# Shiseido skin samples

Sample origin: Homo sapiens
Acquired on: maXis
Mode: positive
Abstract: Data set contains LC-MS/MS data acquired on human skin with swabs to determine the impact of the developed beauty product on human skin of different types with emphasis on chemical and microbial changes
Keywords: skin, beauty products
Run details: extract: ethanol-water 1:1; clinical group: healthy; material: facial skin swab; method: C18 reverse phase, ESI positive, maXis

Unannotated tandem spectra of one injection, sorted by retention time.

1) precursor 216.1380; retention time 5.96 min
Peak m/z      intensity [%]
===========================
184.9512      71
174.9750      100
167.0195      82
144.0243      68
132.0031      62

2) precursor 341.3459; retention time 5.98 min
Peak m/z      intensity [%]
===========================
341.3505      100
321.3821      2
320.1465      2
300.9102      2
297.2972      10
296.2942      40
240.2336      2
215.1425      2
205.0860      2
183.0033      2
165.0871      2
117.0241      2

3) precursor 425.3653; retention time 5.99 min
Peak m/z      intensity [%]
===========================
323.3129      22
322.3097      100

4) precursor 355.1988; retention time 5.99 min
Peak m/z      intensity [%]
===========================
353.2118      68
351.1256      55
318.1880      48
308.9006      54
296.2831      48
289.0924      40
275.2657      81
242.1042      100
233.0948      40
228.2093      60
227.1993      97
220.9151      41
219.0593      40
187.0816      49
187.0231      67
167.0660      49
107.0683      66
103.0381      45

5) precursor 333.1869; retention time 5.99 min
Peak m/z      intensity [%]
===========================
331.2147      86
313.1901      47
308.1104      44
307.1279      46
301.2479      69
273.0075      42
263.0782      55
242.1082      100
237.0639      45
229.2016      54
222.0078      53
211.0875      62
207.0451      50
179.1668      77
167.0649      84
155.0672      55
97.1035       61
85.0098       52

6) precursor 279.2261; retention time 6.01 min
Peak m/z      intensity [%]
===========================
279.2300      100
261.2172      24
255.0396      17
250.9408      6
233.0680      9
227.1781      6
223.1703      14
210.1493      12
177.1266      14
174.1305      20
165.9207      12
159.1168      13
151.1116      8
147.1430      11
135.1140      8
109.0997      11
95.0842       24
81.0681       14

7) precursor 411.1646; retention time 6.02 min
Peak m/z      intensity [%]
===========================
411.1707      100
402.6592      6
395.1555      6
393.2161      7
393.1597      37
371.8629      7
349.2165      15
332.2167      13
331.2205      22
330.2026      6
313.2126      8
308.9149      6
262.1743      5
261.1685      11
259.1551      9
252.1362      5
243.1604      19
225.1495      14

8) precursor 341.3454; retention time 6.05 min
Peak m/z      intensity [%]
===========================
341.3490      97
339.3345      8
339.2657      7
338.2626      6
325.2697      8
315.1732      8
314.8395      7
302.1414      5
301.8876      4
297.2980      27
296.3604      7
296.2945      100
248.9423      10
240.2298      6
163.0741      26

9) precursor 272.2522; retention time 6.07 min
Peak m/z      intensity [%]
===========================
272.2556      100
270.3105      45
255.2297      16
254.2505      12
253.9055      13
237.2128      2
236.0891      7
219.2164      22
212.9171      3
211.2049      12
199.1765      13
115.0783      13
81.0704       14

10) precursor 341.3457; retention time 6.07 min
Peak m/z      intensity [%]
===========================
341.3477      100
339.3360      10
339.1788      5
301.1772      6
297.2942      17
296.2931      34
296.1498      3
289.0720      4
276.1085      6
268.9743      4
255.0550      5
249.0427      7
245.2540      9
197.1228      8
164.0770      5
163.0740      54
105.0329      8
97.9686       6

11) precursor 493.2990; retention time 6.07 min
Peak m/z      intensity [%]
===========================
491.3016      61
469.8931      70
416.2090      58
393.9386      57
370.2675      61
366.8692      72
325.7899      55
300.8817      70
253.1993      56
227.0695      56
222.9160      60
211.1344      77
207.1335      64
175.0944      100
153.0624      68
133.0860      68
129.0566      66
86.1056       57

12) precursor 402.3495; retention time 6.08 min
Peak m/z      intensity [%]
===========================
400.3425      10
284.2655      23
283.2620      100

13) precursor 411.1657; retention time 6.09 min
Peak m/z      intensity [%]
===========================
395.2128      65
393.1513      100
389.8886      60
367.2377      58
351.2298      90
349.2288      69
331.2080      71
319.1783      74
314.8421      69
313.2154      65
311.8438      52
307.1925      92
293.8604      61
252.1009      51
247.1321      57
243.1578      51
225.9377      79
157.0960      67

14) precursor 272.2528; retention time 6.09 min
Peak m/z      intensity [%]
===========================
270.3126      100
269.7186      10
256.2027      37
255.1678      10
252.9592      25
252.9347      26
251.0450      21
232.9355      38
207.2081      28
189.0602      32
185.1575      24
184.9364      45
158.9590      29
97.0994       33
97.0623       35
85.0989       48

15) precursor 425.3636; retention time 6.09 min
Peak m/z      intensity [%]
===========================
425.3665      27
411.1831      18
397.2946      12
392.0223      12
391.1675      13
386.1712      13
370.8742      11
365.1340      11
342.3636      17
334.3096      12
323.3093      15
322.3076      100
298.8960      11
293.2460      15
247.8737      14
219.0713      12
179.1377      20
176.1377      16

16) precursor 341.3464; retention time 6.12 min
Peak m/z      intensity [%]
===========================
341.3513      100
339.3046      12
337.1145      8
331.6898      13
330.2119      9
301.0927      8
297.3028      12
296.2960      30
295.1845      7
282.1679      10
268.2544      7
263.2729      8
254.8729      7
252.9367      11
224.8878      8
164.0759      11
163.0741      51
105.0324      8

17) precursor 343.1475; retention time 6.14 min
Peak m/z      intensity [%]
===========================
341.3508      100
324.2337      7
308.9030      9
304.1646      11
298.1349      20
297.3001      10
296.3003      65
290.8940      13
281.2433      8
248.1096      15
230.9202      14
215.0638      11
173.1274      10
164.0794      10
163.0719      27
123.1257      10
106.0891      10
105.0330      39

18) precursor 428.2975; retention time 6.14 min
Peak m/z      intensity [%]
===========================
418.2480      38
415.7338      21
410.8152      23
394.8251      23
388.2206      42
384.2405      100
351.3555      29
341.0057      28
335.2440      21
331.2210      22
324.3248      27
322.8799      21
305.1902      21
299.0733      20
283.2677      21
257.8815      31
133.0896      22
119.0862      24

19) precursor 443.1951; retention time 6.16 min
Peak m/z      intensity [%]
===========================
441.1711      61
437.1799      100
423.3480      34
423.0015      50
420.1784      31
419.1853      47
395.3688      48
395.2175      39
387.8451      32
376.7975      44
368.8757      46
363.3046      30
361.2492      45
291.1805      30
262.9836      31
240.9876      39
195.0569      35
179.1607      37

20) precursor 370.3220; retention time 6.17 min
Peak m/z      intensity [%]
===========================
368.3634      53
352.3185      49
327.1195      35
323.3111      37
314.3523      37
313.0916      37
297.2929      42
296.2950      100
279.0931      31
268.2584      63
263.0821      29
224.1027      45
215.0610      31
210.8646      41
202.9510      47
191.0820      30
156.9596      35
123.1152      33

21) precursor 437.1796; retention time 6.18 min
Peak m/z      intensity [%]
===========================
429.1166      20
422.2295      31
420.1724      18
419.1779      100
405.0159      20
403.1690      18
401.1710      33
398.7589      20
376.2507      24
375.2468      47
358.2300      27
331.2155      64
323.0540      19
287.1892      35
279.1810      30
243.1664      19
232.9347      19
225.1648      23

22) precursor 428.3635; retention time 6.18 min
Peak m/z      intensity [%]
===========================
398.2776      5
384.2479      7
371.1388      5
310.2796      15
309.2774      100
273.0207      4
227.1963      5

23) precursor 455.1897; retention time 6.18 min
Peak m/z      intensity [%]
===========================
453.3317      13
445.8468      11
438.8502      14
438.1924      18
437.1868      100
414.2482      11
375.2382      21
331.2140      18
309.6683      12
289.0356      12
287.1818      12
269.0976      11
261.1702      16
254.8705      12
243.1816      16
243.1567      11
225.1444      11
221.0693      12

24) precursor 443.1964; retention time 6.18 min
Peak m/z      intensity [%]
===========================
443.2014      100
437.5356      17
437.1886      24
429.8819      19
423.1745      16
420.1733      15
395.1678      15
381.2716      17
364.3247      26
363.3062      76
361.2295      15
349.1870      14
339.8626      16
307.8489      16
195.1235      26
147.0958      19
117.0909      18
89.0620       20

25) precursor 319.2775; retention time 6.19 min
Peak m/z      intensity [%]
===========================
317.2052      25
303.2363      50
290.8929      86
285.0964      59
233.9435      48
211.0629      69
205.9208      45
133.0841      44
107.0709      100
89.0581       99

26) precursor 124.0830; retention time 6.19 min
Peak m/z      intensity [%]
===========================
124.0851      100
92.0402       3
88.9293       13

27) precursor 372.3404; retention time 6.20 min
Peak m/z      intensity [%]
===========================
370.3297      11
284.2651      16
283.2613      100

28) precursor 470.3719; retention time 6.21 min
Peak m/z      intensity [%]
===========================
470.3765      100
468.3432      36
467.4605      31
458.8232      31
455.3384      61
435.1917      32
395.9834      32
388.3063      28
339.1587      52
317.2106      38
304.1418      32
290.3604      42
272.9489      35
269.1807      28
266.2503      29
198.7648      39
175.9843      34
133.0854      33

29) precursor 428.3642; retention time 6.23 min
Peak m/z      intensity [%]
===========================
310.2799      21
309.2773      100

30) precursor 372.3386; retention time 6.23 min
Peak m/z      intensity [%]
===========================
337.1953      4
284.2645      27
283.2625      100

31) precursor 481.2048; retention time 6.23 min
Peak m/z      intensity [%]
===========================
450.2566      22
427.7562      19
419.2645      100
402.2641      23
401.2591      44
385.6687      20
376.2438      17
375.2430      44
375.2078      17
331.2164      47
313.2021      26
287.1844      36
279.8934      18
261.1748      48
259.1471      17
243.1625      47
241.1409      17
165.0144      20

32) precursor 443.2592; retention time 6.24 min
Peak m/z      intensity [%]
===========================
441.2807      12
437.1878      13
430.5072      11
419.4916      7
419.1564      6
373.8730      7
364.3133      21
363.3083      100
321.1248      5
269.1698      6
228.8999      5
227.2000      5
220.9677      8
217.1741      9
155.1404      6
133.0853      6
127.1461      11
91.0505       6

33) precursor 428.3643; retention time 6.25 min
Peak m/z      intensity [%]
===========================
428.3705      100
426.3547      8
310.2816      33
309.2766      87

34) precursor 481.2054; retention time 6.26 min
Peak m/z      intensity [%]
===========================
472.9799      49
440.3423      72
420.2602      59
419.2675      93
375.2221      69
371.2284      60
331.2186      95
305.2033      56
287.1920      59
285.1551      54
269.1722      65
263.1066      52
251.0818      47
243.1571      100
210.9546      51
166.0945      50
166.0643      48
89.0619       52

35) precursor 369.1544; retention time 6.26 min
Peak m/z      intensity [%]
===========================
369.1576      51
350.9275      30
329.9796      24
322.3110      25
321.1081      24
300.9127      21
296.2993      25
283.2642      100
275.1575      19
268.2621      21
263.0976      24
252.0759      20
209.0490      17
208.9617      42
190.9544      61
189.0495      21
172.9465      37
107.0678      20

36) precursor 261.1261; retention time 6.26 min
Peak m/z      intensity [%]
===========================
261.1293      100
216.7586      4
213.9649      12
184.0999      6
177.1631      5

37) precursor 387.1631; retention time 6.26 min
Peak m/z      intensity [%]
===========================
385.4096      10
385.2613      14
385.2038      43
370.1592      24
369.1632      100
357.6978      15
352.1590      12
351.1499      29
329.1453      14
324.0068      10
312.3238      10
283.2570      15
263.0902      14
259.0871      15
223.1530      14
208.9620      17
190.9551      24
136.9226      11

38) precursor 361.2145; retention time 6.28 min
Peak m/z      intensity [%]
===========================
260.1613      5
259.1532      32
186.0842      11
185.0792      100
157.0131      11
129.0179      41

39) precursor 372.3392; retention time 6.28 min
Peak m/z      intensity [%]
===========================
372.3435      94
352.1545      5
350.1979      5
342.8835      4
284.2606      7
283.2630      100
268.2754      5
217.1952      5

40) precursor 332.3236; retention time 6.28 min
Peak m/z      intensity [%]
===========================
313.8901      16
313.1987      17
299.0392      16
289.2519      16
269.1060      16
241.2733      6
240.2727      100
91.0504       31

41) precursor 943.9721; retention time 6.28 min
Peak m/z      intensity [%]
===========================
941.5615      64
918.9207      65
903.0714      66
794.4025      64
742.4578      64
651.3621      78
611.3707      67
590.6257      69
587.2704      90
524.3693      87
523.2476      88
447.2830      75
368.1479      100
347.2296      71
341.1519      63
255.2343      79
208.1326      72
206.9947      87

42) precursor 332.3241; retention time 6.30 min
Peak m/z      intensity [%]
===========================
332.3288      100
329.7358      1
324.9402      3
314.6819      3
314.2552      4
314.1542      2
313.2841      3
300.8633      1
284.0742      5
277.0948      3
241.2632      7
240.2666      12
203.0516      4
191.1415      3
166.0745      4
95.0139       3
91.0532       6
91.0364       3

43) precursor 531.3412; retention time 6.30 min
Peak m/z      intensity [%]
===========================
529.4056      32
529.3176      45
507.5059      100
498.5068      25
458.8196      27
456.8457      30
406.3461      27
387.2259      29
332.1739      26
327.9745      30
275.0570      24
255.2414      26
222.1363      24
217.0373      26
183.0137      26
177.1798      25
163.0338      24
133.0837      26

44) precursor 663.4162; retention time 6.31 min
Peak m/z      intensity [%]
===========================
661.4039      59
628.7628      58
617.3470      100
594.8591      70
585.4186      83
531.2556      62
452.5055      67
410.2867      64
384.2112      55
375.2473      72
357.2037      70
348.1655      56
325.8556      92
311.0776      59
245.1360      65
211.2062      87
157.1234      58
143.1035      79

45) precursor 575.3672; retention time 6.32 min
Peak m/z      intensity [%]
===========================
573.8521      61
573.3287      93
572.8139      63
554.4621      52
498.7763      51
459.3254      54
455.3334      86
451.7050      54
414.2074      63
383.8470      58
370.1831      68
340.4214      67
317.2264      58
303.2325      50
217.1235      68
133.0873      100
93.0676       61
89.0599       51

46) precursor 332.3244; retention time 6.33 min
Peak m/z      intensity [%]
===========================
332.3289      100
313.9183      6
313.2026      4
292.0109      4
251.1959      10
247.0823      9
240.2728      18
212.8498      8
151.1481      4
149.0573      9
137.0930      11
91.0539       10

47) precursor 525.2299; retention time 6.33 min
Peak m/z      intensity [%]
===========================
506.9229      71
498.3141      55
483.2834      65
468.3855      55
445.2862      64
401.2442      69
394.8213      58
390.3604      60
381.1869      64
357.2337      100
336.8178      71
314.2057      59
239.0961      64
236.0152      52
227.1931      90
201.0849      59
133.0888      52
103.0714      63

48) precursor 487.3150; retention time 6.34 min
Peak m/z      intensity [%]
===========================
487.3223      100
485.7825      13
485.3405      22
457.7617      13
432.3355      14
429.2922      13
423.4946      10
409.3432      10
407.3399      18
406.8204      11
363.3095      10
360.8987      17
285.9387      12
277.0928      10
259.1344      12
256.8925      14
173.1283      12
97.1005       15

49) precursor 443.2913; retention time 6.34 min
Peak m/z      intensity [%]
===========================
441.3533      65
425.8275      79
419.1693      68
411.8363      64
378.3884      62
367.2044      77
357.2251      81
288.1834      81
280.1150      73
253.1378      98
249.0178      61
244.9058      65
211.1115      65
189.0403      86
177.1122      94
174.9726      73
164.9984      86
139.1349      100

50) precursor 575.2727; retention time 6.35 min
Peak m/z      intensity [%]
===========================
573.4241      57
573.3612      60
512.4605      41
495.3206      50
455.3267      69
410.1761      56
367.2729      79
357.0947      51
333.1967      100
301.2737      44
283.0193      53
258.8444      42
241.1203      41
239.1620      57
143.1107      42
133.1042      51
105.0703      72
89.0594       85

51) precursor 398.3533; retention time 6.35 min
Peak m/z      intensity [%]
===========================
391.2220      6
363.8988      9
354.8807      6
352.1104      6
328.3757      10
324.8708      7
310.2796      19
309.2778      100
301.9043      5
296.2889      10
280.1718      6
268.1380      5
265.8827      5
252.1485      6
240.1090      7
221.1924      6
107.0818      8
97.1003       7

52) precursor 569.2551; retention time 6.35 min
Peak m/z      intensity [%]
===========================
549.2939      36
544.4333      48
489.3126      100
476.1634      53
447.2394      37
421.2634      37
395.1314      36
389.7925      37
352.8126      44
336.8886      70
331.2112      49
322.3814      38
317.1732      36
287.1817      52
264.1013      37
251.0784      91
166.0887      36
133.0829      40

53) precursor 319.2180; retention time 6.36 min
Peak m/z      intensity [%]
===========================
319.2211      100
317.1538      10
309.9091      7
279.8919      13
276.9364      6
233.0694      8
211.2044      3
207.1083      9
204.8979      4
203.1237      9
123.1135      9

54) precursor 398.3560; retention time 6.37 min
Peak m/z      intensity [%]
===========================
398.3604      88
334.8558      4
324.3161      5
311.2941      4
310.2841      13
309.2785      100
296.2932      5
289.1018      4
272.1579      5
263.2027      4
125.0947      4
121.1000      6
111.0390      5
107.0871      4
95.0849       5

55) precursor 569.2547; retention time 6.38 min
Peak m/z      intensity [%]
===========================
566.8748      45
550.5081      42
548.0528      50
510.3352      50
489.3201      85
445.2891      81
428.8507      48
390.3541      39
292.8940      48
287.1815      39
285.8795      63
282.0975      39
233.0653      63
221.1376      47
177.1238      49
133.0862      100
125.1333      41
125.0962      57

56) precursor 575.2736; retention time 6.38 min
Peak m/z      intensity [%]
===========================
575.2820      100
573.3344      21
572.3570      14
545.3439      11
495.3811      10
455.3302      12
414.7208      12
319.2257      9
297.1326      9
293.1346      12
285.1270      10
253.2213      18
233.0703      12
221.1526      9
157.0871      10
135.0753      10
133.1000      10
103.0555      11

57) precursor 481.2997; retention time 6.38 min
Peak m/z      intensity [%]
===========================
481.3042      100
479.2914      20
452.4956      21
440.3493      23
396.8463      15
338.1764      20
337.6670      38
337.1656      28
333.1127      20
329.1813      30
327.3545      22
214.1156      18
209.0696      14
199.9777      18
171.1207      22
144.0760      19
133.0842      14
112.0748      14

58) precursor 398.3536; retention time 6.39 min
Peak m/z      intensity [%]
===========================
398.3593      100
375.1162      3
358.1968      2
324.1508      3
311.3129      3
311.2892      3
310.3124      4
310.2790      15
309.2782      52
305.3418      3
299.1375      4
296.3004      8
277.0832      3
205.1911      3
191.1423      3
129.0878      3
109.0957      2
90.0892       7

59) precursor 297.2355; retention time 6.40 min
Peak m/z      intensity [%]
===========================
295.1658      15
280.2278      20
279.2337      100
277.9213      15
274.0983      16
262.2346      16
261.2173      24
251.2392      67
233.2243      23
212.9143      20
199.1223      22
183.1340      52
173.1183      25
167.1030      32
152.1737      18
137.1258      16
135.1181      18
121.1000      17

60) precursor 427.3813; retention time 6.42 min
Peak m/z      intensity [%]
===========================
427.3870      28
325.3265      24
324.3250      100

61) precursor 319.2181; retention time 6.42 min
Peak m/z      intensity [%]
===========================
319.2219      100
290.8942      25
272.9207      12
239.1052      29
232.9270      11
221.9281      27
211.2021      16
207.1946      21
186.9173      24
94.0302       10

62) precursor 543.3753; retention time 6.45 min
Peak m/z      intensity [%]
===========================
541.8481      43
541.3455      100
540.8167      42
508.5042      37
507.4934      41
498.5119      34
485.0040      36
402.2477      64
386.7246      42
382.2798      42
323.2233      44
309.8260      35
290.1146      44
287.1677      36
266.9116      35
136.9215      36
127.1457      38
89.0716       42

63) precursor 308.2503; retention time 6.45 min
Peak m/z      intensity [%]
===========================
306.1988      43
306.1667      43
293.2021      65
291.1515      44
257.1033      48
249.1082      23
248.8877      100
242.0502      25
190.9986      78

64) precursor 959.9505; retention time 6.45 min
Peak m/z      intensity [%]
===========================
955.3574      61
926.5879      53
866.1432      80
858.8710      68
853.6670      83
699.4424      61
660.7672      53
589.2965      80
492.7493      54
469.2156      55
459.7001      80
390.3149      100
369.2160      63
365.1472      62
327.2638      63
324.3211      72
307.1077      59
109.0622      85

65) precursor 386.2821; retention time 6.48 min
Peak m/z      intensity [%]
===========================
368.2770      5
325.3304      11
324.3235      31
239.2330      5
148.0594      100
131.0592      5
130.0492      73
102.0552      17

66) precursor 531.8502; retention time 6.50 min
Peak m/z      intensity [%]
===========================
529.3596      75
528.7874      92
523.3604      94
508.2750      66
421.2128      67
421.1483      70
419.2279      69
415.2995      80
393.2200      71
383.8267      100
375.8077      73
367.3735      81
357.8680      74
302.2813      97
221.1564      80
189.0408      69
177.1130      67
93.0665       83

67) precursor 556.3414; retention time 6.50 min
Peak m/z      intensity [%]
===========================
553.8693      40
553.2687      35
551.8023      30
532.8012      37
500.7792      30
499.2968      29
467.3320      30
415.7964      29
371.2215      100
321.8790      31
303.8929      40
280.1377      30
251.0800      31
227.1944      42
177.1948      30
177.1085      40
147.1129      33
113.1445      31

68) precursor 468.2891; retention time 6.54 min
Peak m/z      intensity [%]
===========================
468.2930      23
465.8605      8
451.3674      19
418.0417      11
408.7884      10
359.8684      8
338.2070      13
311.2821      9
285.8609      9
284.1807      20
283.1751      100
271.1256      12
239.1548      9
227.1049      9
177.1113      10
133.0854      19
117.0892      12
85.1025       9

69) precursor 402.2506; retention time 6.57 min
Peak m/z      intensity [%]
===========================
402.2547      100
400.3080      17
399.7543      25
391.1127      7
385.0196      11
377.2171      6
373.6950      7
366.9233      9
333.1037      8
325.2596      9
323.2204      5
320.1138      7
282.1372      6
257.2458      6
253.2062      5
213.2228      11
211.0617      9
127.1100      9

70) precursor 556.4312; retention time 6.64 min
Peak m/z      intensity [%]
===========================
554.4352      10
554.3374      20
553.4376      9
553.3286      35
540.4188      29
539.4176      100
501.1956      6
495.3846      9
371.2308      15
341.1664      6
301.2764      16
283.2600      7
257.2451      17
239.1495      11
221.1406      11
177.1098      8
133.0845      21
89.0593       14

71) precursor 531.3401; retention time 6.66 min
Peak m/z      intensity [%]
===========================
529.5004      50
529.3347      57
507.4884      78
473.3459      42
420.2189      51
398.8578      34
397.8163      38
371.2050      48
367.1765      41
283.2706      36
255.2463      35
255.1171      42
233.0722      100
228.9432      35
223.2288      36
183.0437      46
177.1096      56
104.0436      36

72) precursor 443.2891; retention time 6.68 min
Peak m/z      intensity [%]
===========================
441.3226      39
438.0894      21
418.2364      100
413.0256      14
403.1916      34
385.2903      39
381.2875      44
378.1089      19
373.9869      19
324.3262      25
324.2323      32
305.2002      62
273.2156      54
269.9392      32
240.1497      43
171.1192      40
90.9762       75

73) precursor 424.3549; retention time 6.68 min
Peak m/z      intensity [%]
===========================
414.7950      15
409.3377      12
408.3369      13
407.3373      100
405.1825      8
389.2533      12
383.1761      12
338.8846      11
324.3398      18
285.1013      15
270.2463      10
258.8950      8
250.9791      11
246.1870      10
239.1541      26
178.1118      10
160.1412      9
152.9933      12

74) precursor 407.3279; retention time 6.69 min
Peak m/z      intensity [%]
===========================
407.3286      100
405.2274      20
400.2888      21
335.0787      17
332.8485      19
330.8459      16
320.9074      29
313.8334      26
311.1528      39
271.2352      18
266.1241      16
239.1474      31
229.0700      19
218.0953      25
213.2110      26
133.0790      17
123.1115      30
89.0576       27
